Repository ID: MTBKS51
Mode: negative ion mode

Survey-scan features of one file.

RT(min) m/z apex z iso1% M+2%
8.05 144.928 2.5e1 - - -
8.07 476.117 6.1e0 - - -
8.07 189.863 5.6e0 - - -
8.07 144.893 4.5e0 - - -
8.08 137.012 4.4e1 - - -
8.08 104.932 9.1e0 - - -
8.08 262.866 1.9e1 - - -
8.09 235.936 6.1e0 - - -
8.10 134.904 8.1e0 - - -
8.13 118.992 9.7e0 - - -
8.13 125.875 8.1e0 - - -
8.14 118.932 1.1e1 - - -
8.15 125.931 1.5e1 - - -
8.15 114.936 1.2e1 - - -
8.17 136.896 5.1e0 - - -
8.19 118.996 1.1e1 - - -
8.20 146.946 2.4e1 - - -
8.20 512.264 7.1e0 - - -
8.21 352.864 1.6e1 - - -
8.21 160.903 6.1e0 - - -
8.25 146.940 2.5e1 - - -
8.25 425.116 6.1e0 - - -
8.25 158.896 5.1e0 - - -
8.25 135.903 9.3e0 - - -
8.26 174.880 1.6e1 - - -
8.26 114.940 1.6e1 - - -
8.26 145.929 1.4e1 - - -
8.26 172.875 1.0e1 - - -
8.26 142.936 5.1e0 - - -
8.27 178.982 1.6e1 - - -
8.28 206.921 6.1e0 - - -
8.29 117.932 3.1e1 - - -
8.29 125.933 1.5e1 - - -
8.29 190.934 1.1e1 - - -
8.29 151.930 1.0e1 - - -
8.30 469.794 8.1e0 - - -
8.30 189.866 7.1e0 - - -
8.31 183.018 1.2e1 - - -
8.31 143.992 6.1e0 - - -
8.32 146.943 2.2e1 - - -
